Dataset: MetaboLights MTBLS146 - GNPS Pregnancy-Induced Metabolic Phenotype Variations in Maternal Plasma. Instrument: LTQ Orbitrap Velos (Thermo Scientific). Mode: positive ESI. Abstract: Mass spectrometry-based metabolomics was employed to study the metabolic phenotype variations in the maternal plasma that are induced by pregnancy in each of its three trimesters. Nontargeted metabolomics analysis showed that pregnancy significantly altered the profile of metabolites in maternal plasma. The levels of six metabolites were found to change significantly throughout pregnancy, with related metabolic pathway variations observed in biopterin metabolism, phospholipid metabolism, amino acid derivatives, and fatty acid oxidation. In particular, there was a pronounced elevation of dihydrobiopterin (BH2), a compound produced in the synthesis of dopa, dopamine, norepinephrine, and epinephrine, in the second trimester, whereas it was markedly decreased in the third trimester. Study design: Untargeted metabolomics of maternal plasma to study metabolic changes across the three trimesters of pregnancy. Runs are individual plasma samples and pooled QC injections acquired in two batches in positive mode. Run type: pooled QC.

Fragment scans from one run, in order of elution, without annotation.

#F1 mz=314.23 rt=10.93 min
strong (>30%): 255.212
medium (5-30%): 297.197 296.224 282.307 153.118 135.099
weak (<5%): 300.225 298.214 287.291 286.300 283.202 281.283 271.233 270.138 269.201 268.236 264.304 258.209 257.267 256.277 229.228 144.148

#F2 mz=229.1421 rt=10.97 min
strong (>30%): 211.147 147.047
medium (5-30%): 212.204 201.165 197.095 193.137 187.103 169.175 129.063 111.141
weak (<5%): 215.122 199.110 198.219 194.180 186.134 185.205 183.129 174.147 173.150 172.131 159.209 117.158

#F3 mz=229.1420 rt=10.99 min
strong (>30%): 211.113 147.059 129.059
medium (5-30%): 201.107 197.101 193.165 187.062 111.071 88.104
weak (<5%): 214.161 212.086 199.213 186.107 185.063 183.053 173.128 172.078 169.166 159.194 145.109 141.047 117.147

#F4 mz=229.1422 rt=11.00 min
strong (>30%): 211.172 147.092
medium (5-30%): 212.174 201.211 197.170 193.167 187.157 183.094 129.084
weak (<5%): 215.262 202.147 199.163 194.208 186.143 185.037 184.165 173.204 171.115 159.170 145.112 117.139 101.112

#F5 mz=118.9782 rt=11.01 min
strong (>30%): 89.004
medium (5-30%): 91.124 87.068
weak (<5%): 105.058 90.034

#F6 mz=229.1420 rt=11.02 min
strong (>30%): 211.147 147.039 129.062
medium (5-30%): 214.152 212.219 201.117 197.080 193.065 187.139 183.213 173.211 169.132 141.172
weak (<5%): 199.139 194.222 185.230 179.169 174.166 172.217 159.150 101.109 88.095

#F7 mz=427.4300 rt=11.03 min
strong (>30%): 394.853 339.412
medium (5-30%): 413.373 409.340
weak (<5%): 414.317 410.285 399.397 381.359 340.022 337.905 271.091 199.130

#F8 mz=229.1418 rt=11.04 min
strong (>30%): 211.165 147.028 129.078
medium (5-30%): 214.079 201.164 197.054 193.153 187.176 183.090 111.128
weak (<5%): 215.261 212.085 199.063 186.240 176.167 174.105 173.071 172.146 169.140 159.176 155.194 141.077

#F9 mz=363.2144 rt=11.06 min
strong (>30%): 345.253 327.274 309.259
medium (5-30%): 315.287 299.241 297.249 291.263 285.226 281.229 279.264 269.251 267.242 263.257 251.203 249.225 241.220 223.200 121.116
weak (<5%): 225.280 209.126 201.167 147.139

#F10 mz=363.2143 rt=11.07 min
strong (>30%): 345.342 327.340 309.343
medium (5-30%): 363.219 315.324 299.354 297.316 291.309 281.253 279.273 269.294 267.274 263.254 251.241 249.246 241.231 121.126
weak (<5%): 265.280 225.199 223.265 209.180 147.151

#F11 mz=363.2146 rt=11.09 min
strong (>30%): 345.307 327.269 309.272
medium (5-30%): 315.267 299.262 297.263 291.222 281.215 279.234 269.247 267.208 251.174 249.200 241.199 223.137 121.077
weak (<5%): 263.249 257.247 239.268 225.259 187.134 171.130

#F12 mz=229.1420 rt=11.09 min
strong (>30%): 211.142 147.046 129.053
medium (5-30%): 214.187 212.146 201.122 197.068 193.193 187.151 183.099 173.149 111.091
weak (<5%): 199.040 198.203 194.226 186.002 172.146 169.180 159.185 141.173 137.094 117.140

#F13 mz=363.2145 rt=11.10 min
strong (>30%): 345.288 327.288 309.282
medium (5-30%): 344.361 315.280 301.354 299.297 297.291 291.261 281.268 279.286 269.257 267.241 251.203 249.261 241.205 225.198 223.162 121.109
weak (<5%): 285.201 263.212 201.088

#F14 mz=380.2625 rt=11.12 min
strong (>30%): 280.220 210.066
medium (5-30%): 279.215 209.102 181.057 167.045 139.012
weak (<5%): 362.355 361.427 336.315 297.158 183.018 153.030 135.028 121.040

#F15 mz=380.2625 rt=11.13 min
strong (>30%): 210.083
medium (5-30%): 280.251 279.218 209.167 181.064 167.041 139.030
weak (<5%): 362.333 336.367 297.263 210.902 183.047 153.025 135.034 121.043

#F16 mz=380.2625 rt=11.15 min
strong (>30%): 210.086
medium (5-30%): 280.256 279.246 209.101 181.050 167.034 139.020
weak (<5%): 362.410 336.368 210.989 183.026 153.031 135.033 121.037

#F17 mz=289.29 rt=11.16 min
strong (>30%): 106.112
medium (5-30%): 107.103 88.110
weak (<5%): 244.308 102.138 89.109

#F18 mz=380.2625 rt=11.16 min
strong (>30%): 210.052
medium (5-30%): 280.181 279.204 209.065 181.019 167.004 152.994 139.010
weak (<5%): 362.296 336.248 297.184 211.022 182.983 168.041 135.099 121.019

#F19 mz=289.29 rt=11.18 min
strong (>30%): 107.145
medium (5-30%): 245.297
weak (<5%): 257.180 253.215 243.193 227.192 204.239

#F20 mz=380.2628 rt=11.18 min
strong (>30%): 210.065
medium (5-30%): 280.206 279.220 209.053 181.041 167.044 139.007
weak (<5%): 362.307 336.297 211.026 183.119 153.034 134.996 121.021

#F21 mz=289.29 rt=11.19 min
strong (>30%): 106.120
medium (5-30%): 107.097
weak (<5%): 244.280 89.106

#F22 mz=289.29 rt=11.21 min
strong (>30%): 107.146
weak (<5%): 274.203 272.134 261.221 256.902 247.277 243.276 231.219 229.176 217.202 199.215 175.227 163.141 118.160 108.036

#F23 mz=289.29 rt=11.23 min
strong (>30%): 107.140
medium (5-30%): 272.166
weak (<5%): 274.255 261.270 257.196 232.290 145.181

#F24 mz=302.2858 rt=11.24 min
strong (>30%): 285.279 202.158 201.183 132.140
medium (5-30%): 246.282 228.237 183.176 173.192 104.116
weak (<5%): 220.214 219.164 207.220 176.176 159.130 158.158 155.147 150.117 141.094 131.155 129.144 115.137 103.120

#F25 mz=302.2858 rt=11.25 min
strong (>30%): 202.190 201.214 132.168
medium (5-30%): 285.278 228.282 183.196 173.185 155.170
weak (<5%): 220.242 219.219 207.214 184.213 176.198 159.191 158.208 157.134 150.155 141.149 115.113 101.140 89.123

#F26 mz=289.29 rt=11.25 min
strong (>30%): 271.336 106.119
medium (5-30%): 107.097

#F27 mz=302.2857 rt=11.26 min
strong (>30%): 202.152 201.155 132.097
medium (5-30%): 285.264 246.270 228.253 183.159 176.216 173.120 158.159 150.086 131.129 104.093 103.121
weak (<5%): 220.241 219.160 159.152 155.141 141.161 129.139 115.096 90.075

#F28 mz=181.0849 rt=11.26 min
strong (>30%): 163.140 153.087 139.093
medium (5-30%): 149.069 135.124 121.129 107.122
weak (<5%): 154.172 145.179 140.097 136.122 127.154 125.166 113.118 111.091 67.071

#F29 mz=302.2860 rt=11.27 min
strong (>30%): 202.130 201.142 132.119
medium (5-30%): 285.256 246.274 228.256 183.171 176.171 173.135 158.167 155.148 150.112 131.129 104.114 103.102
weak (<5%): 220.273 219.135 159.130 141.102 129.091 115.107 90.092

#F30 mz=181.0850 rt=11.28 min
strong (>30%): 163.065 153.061 139.049
medium (5-30%): 164.036 148.972 135.100 121.065 107.079 93.081
weak (<5%): 154.041 145.159 140.078 137.163 136.086 127.131 123.161 117.143 113.096 111.143 91.100 77.082

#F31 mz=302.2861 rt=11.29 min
strong (>30%): 202.183 201.158 132.116 104.118
medium (5-30%): 285.303 246.289 228.257 183.159 176.169 173.151 158.166 150.114 131.134 103.116
weak (<5%): 258.324 219.155 170.158 159.153 155.157 141.176 122.103 90.067

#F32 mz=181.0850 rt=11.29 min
strong (>30%): 163.093 153.043 139.065
medium (5-30%): 149.048 135.096 121.112 95.118 93.086
weak (<5%): 166.078 164.182 154.136 150.145 145.066 140.077 136.099 127.041 123.163 119.160 113.154 111.117 81.085 67.043

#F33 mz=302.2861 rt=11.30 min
strong (>30%): 202.157 201.164 132.114 104.103
medium (5-30%): 285.311 246.270 228.274 183.157 176.176 173.148 158.138 150.112 131.119 103.140
weak (<5%): 220.180 219.224 170.198 159.171 155.150 141.131 115.120 90.076

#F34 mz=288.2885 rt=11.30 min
strong (>30%): 270.335
medium (5-30%): 244.287 201.162 106.138 102.127 88.104
weak (<5%): 226.249 214.231 188.153 144.144 118.128 90.095

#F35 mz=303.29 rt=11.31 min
strong (>30%): 202.164 201.161 132.122 104.135
medium (5-30%): 284.331 246.277 228.267 203.151 183.162 176.182 173.119 159.151 158.162 150.126 133.100 131.154
weak (<5%): 220.224 184.151 170.220 155.145 116.132 105.113

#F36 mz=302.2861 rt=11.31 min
strong (>30%): 202.152 201.121 132.098 104.094
medium (5-30%): 285.223 284.323 246.249 228.247 183.167 176.164 173.137 158.139 150.121 131.122
weak (<5%): 258.321 220.190 219.126 159.170 155.152 141.118 129.066 116.132

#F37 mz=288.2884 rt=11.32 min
strong (>30%): 270.341
medium (5-30%): 244.290 201.140 106.124 102.105 88.094
weak (<5%): 271.339 226.268 214.179 188.123 183.203 118.077

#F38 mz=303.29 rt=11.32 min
strong (>30%): 202.205 201.212
medium (5-30%): 246.297 228.279 220.233 203.200 183.215 176.200 173.188 159.204 150.173 133.153
weak (<5%): 285.328 259.299 247.304 229.238 219.253 213.192 177.208 174.205 151.124

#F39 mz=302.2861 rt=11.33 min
strong (>30%): 202.144 201.151 132.094 104.107
medium (5-30%): 285.275 246.284 228.228 183.139 176.145 173.142 158.157 155.117 150.108 131.107 103.106
weak (<5%): 220.183 219.148 159.115 141.136 116.117 115.081 90.072

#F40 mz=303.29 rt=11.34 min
strong (>30%): 202.174 201.185 132.154
medium (5-30%): 246.274 228.252 203.179 183.189 176.179 173.158 158.177 150.149 133.136
weak (<5%): 258.319 247.288 220.205 219.185 184.201 159.197 155.166 141.136 122.151 105.129

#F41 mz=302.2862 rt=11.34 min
strong (>30%): 202.162 201.167 132.125 104.103
medium (5-30%): 285.296 228.273 183.169 176.158 173.154 158.165 150.137 131.136 103.136
weak (<5%): 258.309 219.099 170.200 159.141 155.181 141.120 122.096 115.089 90.092

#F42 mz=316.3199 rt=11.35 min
strong (>30%): 106.120
medium (5-30%): 146.141
weak (<5%): 299.356 284.245 258.281 228.237 216.209 215.259 158.182 118.122

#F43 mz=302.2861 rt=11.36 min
strong (>30%): 202.137 201.149 132.097 104.102
medium (5-30%): 285.263 246.273 228.248 183.140 176.128 173.104 158.142 155.104 150.088 131.110 103.106
weak (<5%): 258.253 220.178 219.165 159.134 141.102 116.131 90.041

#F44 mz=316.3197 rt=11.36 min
strong (>30%): 299.357 297.830 216.224 215.263 158.167 146.122
medium (5-30%): 302.299 300.288 285.237 284.289 273.239 271.310 270.322 258.314 256.323 234.268 187.220 164.134 145.173 118.158 107.087 104.076

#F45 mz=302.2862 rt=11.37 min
strong (>30%): 202.136 201.171 132.103 104.092
medium (5-30%): 285.283 246.294 228.227 220.205 183.133 176.225 173.138 158.167 150.112 131.115 103.101
weak (<5%): 258.235 170.203 159.135 155.152 141.130 115.055 90.051

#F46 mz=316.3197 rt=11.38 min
strong (>30%): 106.146
weak (<5%): 228.228 216.228 215.245 146.113

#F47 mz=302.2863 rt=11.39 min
strong (>30%): 202.130 201.140 132.100 104.088
medium (5-30%): 285.315 246.275 228.235 220.161 183.143 176.099 173.132 158.141 155.099 150.087 131.088 103.100
weak (<5%): 219.122 170.184 159.125 141.104 115.080 90.055

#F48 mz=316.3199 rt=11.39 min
strong (>30%): 106.144
weak (<5%): 284.264 216.214 215.239 146.143 118.137

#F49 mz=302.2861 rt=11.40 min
strong (>30%): 202.148 201.167 132.116 104.109
medium (5-30%): 246.283 228.231 183.120 176.181 173.170 158.170 150.120 131.148 103.107
weak (<5%): 285.307 220.214 219.115 159.131 155.139 141.132 122.119 116.125 115.143

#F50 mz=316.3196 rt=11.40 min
strong (>30%): 106.126
medium (5-30%): 102.140
weak (<5%): 284.301 228.283 216.225 158.163 146.155

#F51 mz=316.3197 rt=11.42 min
strong (>30%): 273.284 270.301 255.257 228.225 216.239 146.128 118.090
medium (5-30%): 300.043 287.090 285.150 284.274 274.239 271.250 269.156 260.152 259.315 258.306 240.256 227.283 145.149 116.139 107.129

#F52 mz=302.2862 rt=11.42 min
strong (>30%): 202.188 201.185 132.139 104.123
medium (5-30%): 228.269 183.202 176.171 158.200 150.156 131.155
weak (<5%): 285.337 270.332 257.252 220.224 219.144 184.213 159.200 157.170 155.153 141.174 116.127 115.129

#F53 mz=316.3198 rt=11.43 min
strong (>30%): 106.110
weak (<5%): 271.234 228.130 215.220 158.162

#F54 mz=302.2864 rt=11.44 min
strong (>30%): 202.143 201.146 132.093 104.095
medium (5-30%): 285.290 284.341 258.251 246.247 228.209 183.115 176.170 173.153 158.142 150.103 131.098 103.114
weak (<5%): 270.215 220.203 170.148 155.192 141.088 115.138

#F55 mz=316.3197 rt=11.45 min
strong (>30%): 106.124
medium (5-30%): 299.366 102.111
weak (<5%): 284.218 273.297 270.267 258.176 256.224 255.244 216.205 215.187 158.145 146.080

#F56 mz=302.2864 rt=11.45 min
strong (>30%): 202.151 201.146 132.087 104.088
medium (5-30%): 285.219 284.316 258.216 246.280 228.208 214.210 183.133 176.150 173.160 158.140 155.107 150.121 131.125 103.081
weak (<5%): 270.153 220.192 219.216 170.218

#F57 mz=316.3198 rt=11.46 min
strong (>30%): 106.110
weak (<5%): 284.228 273.142 271.256 270.339 258.282 228.255 158.176 146.131

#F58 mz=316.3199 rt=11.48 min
strong (>30%): 106.108
medium (5-30%): 299.371 102.104
weak (<5%): 285.103 284.283 280.353 274.269 273.244 271.304 270.292 259.231 258.306 257.149 256.244 228.145 216.208 215.259 164.173 146.103 118.103

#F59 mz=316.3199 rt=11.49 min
strong (>30%): 106.129
medium (5-30%): 102.128
weak (<5%): 302.317 301.278 289.133 288.291 285.185 284.157 274.107 273.294 271.210 270.215 260.196 259.316 258.321 257.266 256.295 255.303 245.241 216.228 158.200 146.108

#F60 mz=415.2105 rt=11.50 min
strong (>30%): 295.197 119.136
medium (5-30%): 397.388 279.180 277.155 247.141 133.074 127.034
weak (<5%): 383.361 379.349 369.284 340.355 322.355 302.241 301.213 259.106 251.190 229.047 217.194 151.089 145.050

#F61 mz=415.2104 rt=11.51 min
strong (>30%): 295.187 119.135
medium (5-30%): 397.398 279.205 277.173 247.157 133.088 127.048
weak (<5%): 383.423 369.385 340.411 303.224 302.325 301.288 259.167 251.198 217.082 199.116 171.106 151.121 145.062

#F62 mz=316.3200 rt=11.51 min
strong (>30%): 102.142
medium (5-30%): 302.355 288.340 285.185 284.318 274.261 273.164 271.265 270.339 228.256 215.264 146.188
weak (<5%): 289.228 283.319 277.291 269.298 261.263 260.252 257.326 245.158 240.292 107.133

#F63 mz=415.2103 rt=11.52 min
strong (>30%): 295.225 133.081
medium (5-30%): 397.457 396.663 383.356 369.306 302.320 301.311 279.328 277.203 259.192 247.193 217.199 151.142
weak (<5%): 387.274 382.410 303.374 297.365 296.295 199.157 187.106 145.142
